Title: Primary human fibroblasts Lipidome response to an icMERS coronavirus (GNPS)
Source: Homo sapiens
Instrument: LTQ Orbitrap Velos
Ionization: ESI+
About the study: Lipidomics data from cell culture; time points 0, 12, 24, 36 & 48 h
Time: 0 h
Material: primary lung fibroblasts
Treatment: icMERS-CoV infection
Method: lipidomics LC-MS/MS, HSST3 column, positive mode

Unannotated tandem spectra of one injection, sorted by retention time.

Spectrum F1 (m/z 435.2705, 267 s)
m/z	abundance
213.0460	105
293.2524	577
305.3102	115
315.3515	148
321.0294	236
322.8806	514
325.0056	114
337.9987	293
347.2200	190
361.2214	301
363.3526	254
375.2946	159
377.3293	330
382.4096	260
399.3490	146
403.3306	428
417.2802	999
418.3642	127

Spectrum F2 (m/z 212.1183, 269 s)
m/z	abundance
116.0817	140
123.1009	29
126.0979	35
137.0997	48
138.8578	48
147.1794	60
148.1301	196
151.1816	82
152.1414	197
154.1584	54
156.1616	25
170.1759	42
177.1899	33
178.0708	42
184.2146	27
193.2424	102
194.1865	999
196.0152	31

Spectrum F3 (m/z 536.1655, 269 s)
m/z	abundance
149.0445	472
167.0549	154
221.0835	94
223.0628	100
225.0423	31
239.0940	67
281.0504	537
299.0610	999
326.9645	37
341.0168	83
344.9753	195
355.0694	22
359.0276	161
415.0353	452
503.1057	30

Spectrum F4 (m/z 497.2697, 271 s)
m/z	abundance
165.0822	21
195.0361	110
227.0903	47
239.0679	142
241.1182	20
271.0880	346
315.1421	167
401.2362	20
421.3161	30
433.2358	75
439.1945	38
465.2648	999
466.0608	35
479.3761	33

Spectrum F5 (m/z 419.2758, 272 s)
m/z	abundance
179.1657	182
197.1722	188
211.1071	184
227.1710	271
253.2284	222
255.2001	362
269.2575	150
271.1879	576
275.2463	650
287.1768	431
315.2499	457
327.2773	156
345.2005	946
373.2137	151
387.2101	999
389.3727	267
401.3456	939
402.2307	332

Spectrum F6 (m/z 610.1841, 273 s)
m/z	abundance
149.0444	453
167.0550	162
221.0834	472
225.0419	67
239.0939	338
266.9984	98
268.9781	39
281.0503	258
285.0088	994
299.0609	472
326.9646	24
339.0374	29
344.9750	155
355.0686	999
359.0264	26
400.9833	245
415.0351	94
418.9939	171

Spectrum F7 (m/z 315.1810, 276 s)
m/z	abundance
163.0722	999
177.0878	171
207.0982	97
209.1138	85
239.1245	261

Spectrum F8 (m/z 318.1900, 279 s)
m/z	abundance
97.1024	127
99.0615	144
103.1254	74
109.1188	90
113.1009	98
127.1038	51
143.0791	71
157.0316	296
169.2160	149
171.2114	94
183.1954	60
243.1382	108
255.1461	62
273.3122	64
282.1611	79
283.1975	155
300.1919	309
301.1862	999

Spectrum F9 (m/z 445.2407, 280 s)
m/z	abundance
137.0262	68
181.0772	181
183.0362	52
195.0414	397
237.1214	85
239.1529	113
253.1266	477
255.1577	88
297.1238	55
311.1863	241
313.1711	364
327.2946	53
341.1215	52
371.2104	676
385.2830	115
427.3076	105
428.2554	56
429.1426	999

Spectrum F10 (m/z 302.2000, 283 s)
m/z	abundance
169.0775	60
181.1860	42
183.1668	39
188.1380	35
202.2250	71
207.2005	33
225.1728	41
227.1475	33
228.1619	68
239.0892	84
249.2560	33
256.1477	113
257.3204	65
267.1908	399
267.8178	35
270.1840	77
284.1956	236
285.1661	999

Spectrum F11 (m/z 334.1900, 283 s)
m/z	abundance
97.0648	218
99.0439	414
101.0595	139
109.0646	115
111.0804	43
113.0596	152
115.0748	251
123.0798	95
125.0599	64
127.0752	77
131.0698	148
143.0674	41
157.0856	191
169.0852	150
197.1475	40
250.1358	42
316.1841	294
334.1930	999

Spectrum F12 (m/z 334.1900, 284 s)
m/z	abundance
97.0989	125
101.1237	116
111.0444	102
113.0784	155
115.0991	130
131.0700	76
140.8340	97
149.1154	105
157.1353	124
169.1248	117
171.1156	134
204.0762	85
271.2323	101
274.2247	74
299.2944	278
302.2838	119
316.2466	554
317.1826	999

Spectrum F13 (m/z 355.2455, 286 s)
m/z	abundance
165.0998	42
195.1020	523
209.1335	56
223.1559	21
241.1583	999
241.7735	53
247.2726	20
265.2085	21
267.1255	43
277.2018	143
285.1515	781
295.2740	30
309.2392	56
323.2695	87
337.2479	102

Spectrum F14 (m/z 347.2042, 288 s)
m/z	abundance
213.1975	101
219.2343	93
235.1966	87
237.1440	84
255.2823	95
265.1870	86
273.0814	217
275.3103	202
287.3207	94
289.2423	180
301.2304	191
302.2609	88
303.2505	157
312.2480	113
315.1692	641
329.2129	999
330.2928	513
338.3353	135

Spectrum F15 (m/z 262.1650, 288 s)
m/z	abundance
97.0648	188
107.0852	154
122.9953	139
123.0804	214
149.0592	999
150.0627	548
162.0860	129
181.1353	142
201.1271	182
205.9137	214
217.1217	156
234.1569	491
244.1291	409
244.1418	306
247.1270	137

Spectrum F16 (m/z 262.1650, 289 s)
m/z	abundance
139.0672	52
148.9966	100
151.1486	94
169.0610	48
170.9272	80
173.1525	55
181.1899	59
185.2134	147
190.1602	50
206.2196	53
212.2640	50
216.2595	52
217.2353	95
218.1978	67
227.1315	999
234.2325	93
244.3034	641
245.1846	785

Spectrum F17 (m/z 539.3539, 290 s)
m/z	abundance
123.0801	441
149.0445	999
150.0435	280
151.0410	399
167.0545	258
181.1217	263
281.0502	327
282.0506	363
283.0469	543
284.0480	354
299.0612	583
300.0615	944
301.0579	979
302.0591	805
345.9739	198
346.9728	331
347.9725	342
418.0337	284

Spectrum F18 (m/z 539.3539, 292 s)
m/z	abundance
123.1517	102
181.0566	144
215.0791	343
282.1248	64
283.1591	72
284.1529	56
399.3972	43
409.3891	45
411.4030	44
427.3243	82
445.4317	220
463.2751	559
481.3318	257
505.5320	53
506.2040	398
521.4550	263
522.2403	999
530.3487	47

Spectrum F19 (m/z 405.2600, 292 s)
m/z	abundance
97.0648	906
106.8856	552
111.0802	520
112.1026	454
113.0594	528
115.0755	622
123.0408	594
123.0802	686
123.1165	581
137.0572	863
139.0733	623
180.9618	568
183.0541	458
197.1148	999
234.0622	439
285.2071	908
358.2567	577
387.2021	594

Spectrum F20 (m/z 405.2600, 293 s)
m/z	abundance
199.0951	80
292.2614	107
311.8214	81
319.2915	75
331.2072	119
342.2711	116
345.3124	222
346.6806	95
347.2917	139
359.2095	90
360.2424	72
361.3551	84
369.2372	176
370.2527	128
373.2168	304
386.4235	82
387.3566	999
388.2634	448

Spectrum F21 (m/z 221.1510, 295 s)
m/z	abundance
109.0796	35
113.1283	30
121.1485	30
133.0860	25
135.1444	32
140.1550	33
147.0689	35
149.1323	47
151.1152	233
159.1517	27
161.1122	333
163.1190	166
165.1626	25
175.1163	139
179.1209	245
185.1867	33
193.2039	133
203.1550	999

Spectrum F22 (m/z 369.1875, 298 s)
m/z	abundance
179.1341	194
181.0576	232
183.1246	173
195.1790	254
197.0655	237
221.1608	232
235.1377	272
237.1737	600
255.1953	274
265.1844	165
281.1387	320
295.1319	999
299.2166	279
309.2007	900
311.2885	439
327.1875	178
337.2042	387
351.2284	787

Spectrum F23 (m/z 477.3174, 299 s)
m/z	abundance
195.1396	275
255.1095	443
269.2121	312
271.1640	415
285.1662	410
295.2633	388
329.2299	329
345.2688	313
383.1628	601
401.3257	549
403.3574	724
417.3343	282
419.3259	653
445.3999	587
458.7215	268
459.4073	956
460.3812	999
468.7018	258

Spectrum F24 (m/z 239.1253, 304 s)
m/z	abundance
163.0889	999
179.1727	37
203.1665	37
207.1278	30
209.1362	232
209.8531	24
221.1943	143

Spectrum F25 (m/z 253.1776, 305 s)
m/z	abundance
151.0445	76
183.0666	999
193.1749	23
195.0691	57
207.1921	44
217.1532	59
221.1178	218
235.0895	529

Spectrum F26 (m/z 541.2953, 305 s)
m/z	abundance
151.0724	71
163.0723	612
165.0879	98
177.0879	73
195.0982	999
207.0982	160
209.1137	65
223.1294	20
225.1089	28
237.1087	27
239.1245	659
241.1399	50
253.1401	36
271.1506	147
283.1504	88
285.1656	22
315.1768	51
541.2940	106

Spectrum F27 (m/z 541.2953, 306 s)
m/z	abundance
163.0557	25
195.0931	43
239.1308	138
271.1516	112
283.2384	21
285.1978	21
315.1750	203
477.2805	49
508.3852	25
509.3553	999
523.3391	35
524.2425	31

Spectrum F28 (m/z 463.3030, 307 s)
m/z	abundance
106.8865	361
123.0407	380
151.0740	298
171.1494	462
181.0229	865
183.0614	267
183.0987	321
195.0988	268
207.0969	317
209.1155	454
233.0436	429
251.1610	999
253.1398	924
359.1898	698
392.6650	269
401.1912	904
443.0981	279
447.9876	268

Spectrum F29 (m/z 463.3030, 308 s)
m/z	abundance
181.1390	40
305.1734	49
315.3015	49
359.3420	51
369.2917	65
376.0752	120
378.9302	48
387.3690	67
401.3819	136
403.3682	120
405.3335	257
419.2929	45
428.3281	62
431.2960	279
433.1721	86
445.2626	365
446.1911	999
454.7257	41

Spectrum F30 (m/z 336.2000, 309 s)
m/z	abundance
97.0675	156
115.1193	146
123.1379	229
136.0134	175
220.2404	81
222.2501	103
248.1566	161
261.1888	84
262.2572	131
273.1886	271
276.2798	125
277.2663	88
278.2195	122
300.3278	94
301.2296	287
304.1682	116
318.2065	999
319.1785	833

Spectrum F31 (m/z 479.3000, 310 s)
m/z	abundance
123.0292	95
291.2521	125
321.2721	98
347.1966	89
361.2461	103
385.2744	261
403.2086	501
405.3220	141
416.2745	88
419.1723	410
421.2152	586
443.4446	136
444.4157	92
447.2100	281
449.3056	96
461.2370	999
462.3022	338
470.7448	139

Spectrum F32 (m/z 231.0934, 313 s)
m/z	abundance
105.0390	58
109.0702	59
124.0969	119
139.0479	64
146.9874	84
149.0797	95
159.1274	65
175.1519	183
181.1237	51
185.1896	222
189.1483	322
195.1927	72
199.1098	103
203.1924	332
203.8310	51
212.2601	101
213.1207	999
214.0871	221

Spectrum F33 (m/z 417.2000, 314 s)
m/z	abundance
197.1549	96
211.1454	107
255.1477	253
265.1922	117
269.1653	135
315.2237	126
329.2311	726
343.1970	190
347.3559	130
359.1142	264
371.3007	123
381.3109	221
382.3041	162
385.2796	366
398.3079	210
399.2224	999
400.2421	303
408.7911	134

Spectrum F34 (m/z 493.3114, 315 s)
m/z	abundance
245.1941	96
250.1796	331
266.1873	435
285.1612	173
363.1795	113
365.3351	155
379.2977	100
399.3319	131
405.2105	94
417.4626	200
419.3140	206
433.3705	311
434.4913	102
435.3031	999
447.3877	103
461.3566	538
475.4286	949
476.3887	244

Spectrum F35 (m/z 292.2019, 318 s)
m/z	abundance
113.0572	72
131.0212	85
209.1386	437
218.1516	77
221.2175	999
222.2452	414
228.1577	79
232.1897	91
234.1217	60
246.1347	152
248.1264	66
250.2474	81
257.0119	173
260.1236	95
264.2061	55
274.1566	694
275.1287	715
276.1990	74

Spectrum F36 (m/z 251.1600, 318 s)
m/z	abundance
113.0595	22
123.0802	53
129.0542	15
147.1168	15
149.0594	51
151.0723	652
159.1166	13
187.1477	19
191.1426	22
205.1219	22
221.1504	55
233.1165	32
233.1508	124
251.1613	999

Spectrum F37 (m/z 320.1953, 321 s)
m/z	abundance
141.1268	65
157.0960	96
192.1333	45
195.1719	89
201.1455	46
227.2010	107
236.2540	114
237.1490	388
245.1586	155
246.2332	272
253.1400	52
267.3065	64
275.2448	61
285.1528	289
301.3387	178
302.2796	999
303.2134	939
304.0813	57

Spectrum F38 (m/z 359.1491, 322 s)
m/z	abundance
91.0262	142
97.0041	88
105.0104	46
126.9854	243
129.0277	32
145.0058	155
189.0427	30
195.0108	24
201.0033	44
219.0194	85
231.0482	84
249.0702	366
251.0566	999
267.0827	543
270.2313	38
327.0866	33
341.1724	436
342.2599	43

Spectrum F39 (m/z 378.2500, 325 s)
m/z	abundance
97.0779	101
99.0677	168
101.0723	76
111.1300	124
113.1179	171
115.0883	88
155.0939	90
157.1778	137
248.1703	157
292.1761	93
315.2234	79
318.2712	82
332.3314	74
343.2262	188
346.2675	127
359.3764	84
360.2916	687
361.1926	999

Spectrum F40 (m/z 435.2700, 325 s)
m/z	abundance
98.9840	999
102.1275	313
139.0723	76
143.1175	339
151.0720	123
155.0689	62
155.1165	39
183.0979	58
195.0990	48
210.9500	60
221.1503	361
233.1498	281
265.1760	42
267.1081	161
293.1812	66
305.1731	45
376.2592	168
417.1926	40

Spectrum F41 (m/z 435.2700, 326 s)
m/z	abundance
253.2940	250
265.2618	365
281.2520	210
293.3405	138
320.9749	180
322.9925	478
325.0136	185
334.2190	200
351.1941	520
371.3730	168
375.3106	200
376.3650	161
377.3668	280
389.3732	891
400.3425	154
403.3806	654
417.3570	999
418.3263	302

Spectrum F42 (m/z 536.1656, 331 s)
m/z	abundance
147.0653	27
149.0444	485
167.0550	171
195.0981	26
221.0835	98
223.0629	98
225.0421	37
239.0940	65
281.0504	572
299.0610	999
309.2022	71
326.9640	38
341.0170	76
344.9753	216
355.0694	22
359.0275	158
415.0355	453
503.1054	26

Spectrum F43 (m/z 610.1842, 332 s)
m/z	abundance
149.0444	162
167.0549	54
221.0835	257
225.0421	24
239.0941	166
266.9981	30
281.0504	123
285.0089	280
299.0609	206
344.9755	49
355.0689	999
400.9835	98
415.0354	110
418.9942	83
489.0547	25

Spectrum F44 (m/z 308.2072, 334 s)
m/z	abundance
164.1361	42
178.2003	41
180.0188	51
202.2036	27
220.1320	57
222.1729	28
244.1892	26
248.2054	103
250.1571	124
254.2105	43
264.1077	27
266.2455	35
272.2627	47
273.0958	38
276.2253	90
280.1698	50
290.1667	999
291.1825	251

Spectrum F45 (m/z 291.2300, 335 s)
m/z	abundance
123.0802	32
139.0723	112
163.1118	23
221.1505	999
259.0595	56
273.1478	30
273.1842	36
291.2286	854

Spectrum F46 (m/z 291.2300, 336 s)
m/z	abundance
163.1912	54
191.1696	38
209.1451	67
215.1095	58
217.1790	40
221.1492	999
227.2202	37
229.2341	52
231.1033	100
233.1552	77
245.1339	79
249.1552	69
253.2542	53
255.2326	179
259.1230	138
263.1889	48
273.1520	581
274.1341	218

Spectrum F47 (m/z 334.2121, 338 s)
m/z	abundance
97.1075	140
99.0005	72
101.0743	131
113.0355	127
115.0911	124
123.1151	75
149.0449	108
156.9789	66
167.1042	119
169.1262	148
171.0813	223
204.1932	74
250.1177	131
251.1509	188
292.2844	76
302.1601	82
316.2377	999
317.2009	413

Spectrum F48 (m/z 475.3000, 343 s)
m/z	abundance
255.1837	119
269.1281	161
271.0464	125
329.2570	132
343.2017	140
345.2469	276
363.3246	130
381.3109	140
387.3330	471
401.2726	269
415.2117	281
417.3736	403
439.3865	148
440.3257	321
443.3058	654
457.2686	999
458.1743	566
467.3698	163

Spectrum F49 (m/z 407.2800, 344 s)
m/z	abundance
253.2085	53
293.2263	93
304.1655	355
305.1787	372
320.2522	141
334.2547	111
343.2816	50
345.2972	53
347.2187	217
349.3174	132
361.3618	72
363.2525	54
371.2137	72
372.2763	106
375.2438	219
389.2252	999
390.2369	424
407.2747	301

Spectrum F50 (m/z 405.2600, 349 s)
m/z	abundance
249.1895	68
253.1909	86
329.2642	82
331.2625	141
341.3658	114
342.3459	71
345.2379	209
347.2482	175
359.2993	279
360.2250	999
361.3566	95
369.3435	124
370.3291	112
373.2707	325
386.3703	86
387.2677	954
388.2232	768
396.8898	235

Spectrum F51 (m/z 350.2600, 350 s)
m/z	abundance
113.0973	38
169.1255	41
183.1463	48
252.2098	40
262.1679	50
266.1045	151
287.1633	107
290.1941	68
292.2293	157
293.1360	71
305.3006	47
308.2088	111
314.2893	78
315.1694	139
318.2174	125
322.0958	47
332.1680	999
333.1509	413

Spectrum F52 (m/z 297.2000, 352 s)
m/z	abundance
99.0441	28
102.0912	385
109.1011	32
112.0392	83
123.0803	28
169.0855	38
195.1025	114
196.0962	999
227.1242	80
233.1505	128
253.1905	371
261.1476	28
265.1407	30
265.1762	144
279.1566	42
279.1948	44
279.2300	49
297.1979	348

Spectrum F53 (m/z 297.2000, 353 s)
m/z	abundance
102.0965	92
123.1110	21
195.1241	70
196.1144	999
196.9216	38
209.1711	34
227.1938	60
233.2464	25
239.2120	26
251.2076	44
253.2116	227
255.1960	32
261.1980	43
265.2078	561
279.2364	471
280.2847	35

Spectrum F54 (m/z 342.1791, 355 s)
m/z	abundance
91.0714	48
92.0980	53
211.1680	49
212.8104	84
225.1918	68
265.2160	79
268.2884	54
279.1588	72
282.1652	63
296.2398	75
297.2394	110
300.2006	62
306.2938	86
307.2205	123
310.2803	184
323.2092	48
324.2563	537
325.1523	999

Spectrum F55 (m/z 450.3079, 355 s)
m/z	abundance
97.0646	172
99.0438	94
101.0593	85
102.1284	69
113.0596	88
115.0753	104
122.0951	55
123.0800	143
138.0923	56
169.0851	64
257.0821	63
292.2011	999
308.2144	90
374.2636	77
391.2693	126
392.2323	78
392.2759	536
450.3129	250

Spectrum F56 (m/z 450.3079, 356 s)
m/z	abundance
99.0705	36
292.2903	80
369.3176	53
374.3332	43
387.2863	62
390.2752	56
391.3166	231
392.2975	999
399.2890	52
405.3742	50
414.3339	73
415.2873	121
418.1904	110
432.2901	401
433.2598	313
434.1937	37
441.2466	70
441.8469	63

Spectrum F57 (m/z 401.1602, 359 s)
m/z	abundance
119.0048	52
265.1411	999
265.9016	38
271.1711	38
313.3139	39
327.2832	27
341.2956	23
343.3827	22
355.3637	21
356.3503	38
366.3723	24
369.2415	44
382.3468	37
383.2483	975
384.3096	72

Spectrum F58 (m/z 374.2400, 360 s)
m/z	abundance
109.1261	56
183.1161	46
239.1979	49
290.2387	71
291.2004	461
297.2968	144
311.3323	110
314.2796	70
316.2730	57
318.2556	75
328.3380	47
329.3343	82
338.2003	72
339.2031	230
342.3226	115
356.2915	560
357.2397	999
358.2313	85

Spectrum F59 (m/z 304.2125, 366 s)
m/z	abundance
149.0587	24
154.1231	22
204.0778	51
220.1081	32
228.1424	23
233.1500	590
234.1537	999
286.1777	58

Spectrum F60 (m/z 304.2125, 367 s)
m/z	abundance
110.9629	87
113.1408	77
125.1045	77
141.0254	87
185.2106	105
211.1456	724
228.1826	70
233.2032	691
234.1677	960
237.1994	160
244.1406	172
251.2367	198
268.1815	91
269.1488	292
272.2017	285
276.2669	69
286.2434	845
287.2118	999

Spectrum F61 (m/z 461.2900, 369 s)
m/z	abundance
255.1058	289
313.2271	138
329.2534	125
345.1521	250
359.3734	117
367.2143	160
373.2574	115
374.3971	135
385.2848	172
387.2282	340
388.2222	119
401.2396	283
403.2639	335
415.3771	124
429.2341	418
443.2868	999
444.3155	449
452.8943	188

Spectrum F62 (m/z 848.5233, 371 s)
m/z	abundance
199.1641	73
287.1826	25
331.2886	51
375.2320	71
393.3537	22
503.4992	31
529.4337	26
573.4391	47
591.4552	23
617.3711	40
635.4647	40
661.4066	73
679.4801	131
749.5303	179
766.5907	37
767.5154	999
830.5389	35
831.5126	31

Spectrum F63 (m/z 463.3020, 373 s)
m/z	abundance
123.0761	50
157.0763	125
353.2543	101
361.0470	63
369.2052	465
375.3482	58
376.3540	75
387.2098	416
389.2856	70
403.3012	116
404.2034	70
405.2810	442
427.3831	85
428.3332	74
431.2630	147
445.3681	737
446.2018	999
454.7677	64

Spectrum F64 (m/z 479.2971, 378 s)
m/z	abundance
292.2352	128
375.1430	87
377.1261	73
391.4383	188
392.2790	999
403.3383	207
405.2708	80
415.3388	233
419.2713	288
420.4364	112
421.2789	460
443.3924	80
444.1423	85
447.3044	387
460.2627	88
461.3372	671
462.3776	329
470.8014	82

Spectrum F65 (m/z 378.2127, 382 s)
m/z	abundance
97.0908	42
99.0609	67
101.0574	38
102.1220	60
111.1012	36
113.0472	38
115.0305	46
209.1635	42
210.1184	44
211.0834	47
239.2419	150
248.1730	40
266.2664	65
292.2417	999
293.1128	35
346.3403	47
360.2915	843
361.2532	211

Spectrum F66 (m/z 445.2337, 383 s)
m/z	abundance
195.1833	22
239.1771	25
253.1996	25
255.1283	36
269.1684	27
295.2380	39
313.2672	24
329.2613	52
341.0748	52
371.2689	36
385.1909	44
387.3549	42
413.2691	121
415.3470	43
426.3844	21
427.3097	139
428.4266	104
429.1616	999

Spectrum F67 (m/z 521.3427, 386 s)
m/z	abundance
97.0648	44
99.0441	46
123.0800	125
130.1586	302
151.0721	707
163.0722	189
165.0876	64
181.1222	52
195.0981	193
197.1140	41
227.1237	78
233.1501	191
239.1236	46
263.1606	999
265.1762	108
295.1866	104
309.2020	77
339.2124	161

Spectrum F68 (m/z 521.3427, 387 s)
m/z	abundance
123.0321	138
181.0907	207
215.0495	648
263.1554	136
295.1725	172
339.1859	579
409.3723	186
411.2829	78
427.2585	263
445.2592	999
457.3444	128
461.2871	230
463.3063	744
489.3265	974
491.4058	228
503.3405	519
504.3504	222
505.2332	95

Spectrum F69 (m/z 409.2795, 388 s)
m/z	abundance
277.1772	23
292.2008	106
293.1815	85
309.2097	32
332.3097	22
333.2532	25
349.1601	24
391.3545	77
392.3019	999

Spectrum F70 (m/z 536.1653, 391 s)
m/z	abundance
147.0654	21
149.0446	465
167.0551	157
221.0837	96
223.0630	93
225.0424	29
239.0943	69
281.0506	535
299.0612	999
326.9649	43
341.0173	76
344.9756	203
355.0689	23
359.0278	164
415.0357	437
503.1064	31

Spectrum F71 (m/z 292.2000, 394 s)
m/z	abundance
131.1413	75
150.1178	42
162.1749	27
169.0937	66
170.1293	39
187.1931	66
209.1783	167
232.2237	62
233.2633	144
234.2813	68
237.2040	29
246.2267	100
250.1555	86
256.3130	124
257.2257	40
264.1679	84
274.2175	999
275.1879	334

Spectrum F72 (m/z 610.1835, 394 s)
m/z	abundance
149.0443	421
167.0549	145
221.0834	503
225.0419	75
239.0939	313
266.9981	101
268.9776	32
281.0502	270
285.0087	944
299.0609	460
326.9648	28
339.0363	27
344.9751	164
355.0686	999
359.0278	28
400.9835	233
415.0351	86
418.9941	174

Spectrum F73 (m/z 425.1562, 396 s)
m/z	abundance
279.1710	20
289.1161	21
293.2023	21
295.1258	39
309.2263	27
351.1808	33
365.3026	60
367.2816	42
379.3941	23
390.3350	68
393.1708	36
406.3738	34
407.2935	179
408.2641	999
409.2674	34

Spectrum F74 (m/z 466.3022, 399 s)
m/z	abundance
353.3469	64
381.2413	706
389.4544	69
392.3099	130
403.3435	64
406.4219	120
408.3758	899
409.2996	78
410.2722	73
419.3547	792
420.4366	118
421.4035	123
430.3757	69
434.4448	97
447.4483	140
448.3507	999
449.2251	981
457.8248	65
